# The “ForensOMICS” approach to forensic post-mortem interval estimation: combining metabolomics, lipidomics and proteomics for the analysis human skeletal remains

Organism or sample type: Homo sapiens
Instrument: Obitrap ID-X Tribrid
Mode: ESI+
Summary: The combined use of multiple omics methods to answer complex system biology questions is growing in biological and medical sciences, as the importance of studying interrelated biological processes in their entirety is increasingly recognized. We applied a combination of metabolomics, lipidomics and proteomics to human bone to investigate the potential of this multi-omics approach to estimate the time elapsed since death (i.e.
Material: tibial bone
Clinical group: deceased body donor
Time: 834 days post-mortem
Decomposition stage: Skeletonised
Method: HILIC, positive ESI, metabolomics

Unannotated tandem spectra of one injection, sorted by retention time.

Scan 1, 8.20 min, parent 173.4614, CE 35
86.0596 [1000]
114.0544 [817]
114.9407 [641]
97.9097 [635]
74.9334 [601]
64.0262 [570]

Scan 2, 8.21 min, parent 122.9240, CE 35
60.5657 [1000]
68.2003 [867]
89.0619 [865]
62.1584 [817]
100.6651 [814]
80.1870 [772]
71.4776 [727]
56.7385 [716]

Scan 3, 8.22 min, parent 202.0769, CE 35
202.0769 [1000]
86.0959 [48]
158.8011 [31]
169.0389 [29]
118.9838 [29]

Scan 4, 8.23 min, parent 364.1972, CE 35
364.1973 [1000]
217.1289 [349]
305.1483 [298]
120.0802 [258]
100.0751 [254]
112.0753 [253]
166.0857 [200]
158.0806 [142]
299.7518 [112]
212.1937 [109]
329.6773 [107]
201.2035 [105]

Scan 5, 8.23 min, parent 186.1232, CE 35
70.0647 [1000]
128.0700 [112]
141.1016 [102]
82.0648 [67]
57.0696 [52]
169.0963 [36]
55.9404 [33]
150.1619 [33]
167.0234 [33]

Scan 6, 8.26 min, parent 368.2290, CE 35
70.0647 [1000]
143.1173 [622]
89.0026 [513]
161.8122 [399]
176.1703 [389]
221.0341 [388]
88.8951 [384]

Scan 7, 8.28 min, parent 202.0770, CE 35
202.0769 [1000]
121.9542 [36]
62.0598 [35]
69.0342 [32]
96.0822 [31]

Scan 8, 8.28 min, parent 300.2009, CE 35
72.0804 [1000]
70.0648 [752]
115.0864 [710]
112.0864 [524]
211.1545 [426]
185.1026 [388]
80.0123 [311]
79.9105 [302]
183.9994 [296]
257.7313 [286]
145.9849 [276]
139.1627 [261]

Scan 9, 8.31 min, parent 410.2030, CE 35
98.0594 [1000]
70.0648 [988]
239.1014 [794]
115.0860 [721]
129.1016 [611]
126.0546 [558]
93.0615 [448]
65.0040 [407]
77.9129 [396]
146.9003 [334]

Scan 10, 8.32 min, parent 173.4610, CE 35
173.4632 [1000]
62.2295 [478]
86.0595 [454]
56.5974 [453]
55.5187 [435]
60.9621 [424]
105.6742 [421]
101.6716 [407]

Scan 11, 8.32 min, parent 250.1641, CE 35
250.1640 [1000]
89.0594 [251]
104.9581 [231]
58.0649 [224]
226.9070 [190]
56.9183 [185]
89.0538 [180]
79.0831 [175]

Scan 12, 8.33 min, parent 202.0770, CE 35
144.1013 [1000]
202.0770 [97]
58.0648 [42]
84.0804 [32]

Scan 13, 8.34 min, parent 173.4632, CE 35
64.9743 [1000]
126.1202 [688]
136.8394 [677]
50.9189 [669]
164.1886 [615]

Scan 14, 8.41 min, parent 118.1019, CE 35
58.0648 [1000]
59.0726 [750]

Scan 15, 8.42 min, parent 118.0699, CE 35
58.0648 [1000]
59.0726 [488]

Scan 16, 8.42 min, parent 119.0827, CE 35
59.0682 [1000]
58.0648 [701]
60.0760 [682]
59.0726 [451]

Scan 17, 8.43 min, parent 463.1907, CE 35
463.1897 [1000]
265.1256 [86]
361.1464 [65]
100.8741 [30]
173.0881 [29]
301.2502 [25]
294.9484 [24]
337.9202 [23]
221.8764 [21]

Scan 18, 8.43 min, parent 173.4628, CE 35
95.8591 [1000]
153.1563 [977]
138.0094 [954]
165.1969 [949]
57.9208 [935]
57.0128 [866]
75.9343 [859]

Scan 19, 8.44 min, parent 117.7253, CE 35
58.0648 [1000]
59.0726 [723]

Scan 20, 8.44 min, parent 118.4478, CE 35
58.0648 [1000]
59.0726 [398]

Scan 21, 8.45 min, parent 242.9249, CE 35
84.0801 [1000]
57.0762 [882]
185.2151 [869]
174.8088 [868]

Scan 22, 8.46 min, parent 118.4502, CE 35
58.0648 [1000]
59.0726 [770]

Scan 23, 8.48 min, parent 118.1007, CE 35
58.0648 [1000]
59.0726 [466]

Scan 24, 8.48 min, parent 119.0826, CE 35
59.0681 [1000]
60.0760 [692]
58.0648 [631]
59.0726 [382]
81.1043 [52]
52.9617 [47]
103.0067 [46]

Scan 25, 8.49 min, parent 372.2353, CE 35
372.2348 [1000]
86.0960 [694]
171.0756 [549]
70.0647 [440]
242.1124 [439]
143.0812 [252]
115.0859 [218]
89.0592 [187]
72.0804 [186]
86.0596 [183]
133.0851 [175]
222.9871 [174]
302.2491 [174]

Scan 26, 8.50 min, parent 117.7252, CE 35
58.0647 [1000]
59.0726 [493]
72.0803 [118]

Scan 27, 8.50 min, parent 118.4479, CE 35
58.0648 [1000]
59.0726 [420]

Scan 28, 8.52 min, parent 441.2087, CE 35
188.1018 [1000]
70.0647 [994]
317.2531 [712]
105.9829 [651]
351.2770 [609]
195.1788 [537]
202.0503 [512]

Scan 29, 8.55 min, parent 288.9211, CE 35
90.9762 [1000]
57.0695 [855]
171.1369 [489]
73.0970 [325]
125.8736 [302]
201.8299 [292]

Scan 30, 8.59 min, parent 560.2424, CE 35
560.2421 [1000]
361.1465 [79]
418.1668 [74]
510.6831 [66]
513.8220 [59]
79.9310 [57]
124.1010 [56]
386.7431 [54]
73.0327 [54]
163.9175 [51]
144.1859 [50]
111.8789 [48]

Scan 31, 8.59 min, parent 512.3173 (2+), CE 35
512.3171 [1000]
173.4610 [940]
327.2002 [205]
264.4646 [135]
495.2224 [130]
1015.5739 [123]
133.0854 [120]
391.4118 [108]
458.5519 [105]
134.6731 [95]
182.0585 [88]
193.8911 [87]
159.3395 [87]
120.4763 [79]
132.7181 [74]
124.6738 [73]
143.9547 [70]
101.3851 [58]

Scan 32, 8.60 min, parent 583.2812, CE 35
424.1820 [1000]
367.1603 [822]
495.2189 [697]
296.1232 [575]
566.2551 [172]
89.0594 [172]
440.8140 [130]
285.1555 [115]
547.4348 [103]
333.3487 [101]
226.1186 [101]
197.0811 [99]
202.8498 [99]
105.1033 [95]
488.1909 [93]
283.2796 [92]
226.0190 [92]
297.1526 [88]
213.9934 [87]

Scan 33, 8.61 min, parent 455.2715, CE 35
455.2718 [1000]
193.2364 [188]
197.0914 [187]
166.1656 [167]
242.0686 [162]
247.8707 [162]
107.9449 [141]

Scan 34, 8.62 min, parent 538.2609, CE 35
296.1229 [1000]
89.0592 [968]
424.1826 [831]
367.1600 [630]
282.2771 [589]
383.9117 [510]
285.1556 [505]
235.2080 [440]
345.6919 [433]
235.9066 [428]
442.4183 [414]
148.8546 [396]
71.0404 [382]

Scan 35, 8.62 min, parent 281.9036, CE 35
173.4582 [1000]
90.9761 [916]
229.1765 [341]
64.5915 [331]
86.8454 [313]
129.2538 [313]
135.5304 [308]
144.2518 [300]
120.3960 [291]
57.4696 [278]
71.3394 [270]
63.6865 [264]
87.0439 [264]

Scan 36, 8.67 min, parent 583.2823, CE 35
89.0591 [1000]
580.9487 [725]
179.1765 [606]
239.8462 [542]
423.7820 [538]

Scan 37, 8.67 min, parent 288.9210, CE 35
90.9762 [1000]
171.1375 [984]
57.0696 [802]
86.0960 [674]
234.0075 [414]
112.0704 [395]
246.9830 [387]
134.1704 [349]
142.0145 [333]

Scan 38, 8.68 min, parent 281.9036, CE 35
173.4608 [1000]
93.1412 [402]
136.6751 [363]
112.9099 [307]
222.5628 [306]
191.0329 [293]
57.1536 [286]
164.5617 [276]
85.2494 [267]
60.6019 [264]
86.7001 [251]

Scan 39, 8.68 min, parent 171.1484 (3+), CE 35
147.3649 [1000]
147.3561 [907]
147.3739 [705]
147.3368 [702]
147.3470 [661]
147.3826 [501]
246.3883 [471]
173.4575 [458]
173.4643 [455]
354.3601 [449]
404.0985 [447]
428.8219 [430]
124.2505 [427]
185.2084 [422]
462.8370 [422]
147.3294 [421]
199.5177 [415]
85.2777 [412]
85.4418 [405]
87.5145 [399]
263.9431 [392]
74.9121 [385]
241.9637 [376]
88.9349 [370]

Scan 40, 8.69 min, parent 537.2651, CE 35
89.0592 [1000]
282.2781 [902]
481.8271 [736]
296.1222 [713]
513.6058 [708]
193.8676 [662]
501.6728 [625]
200.1716 [614]
179.1532 [600]
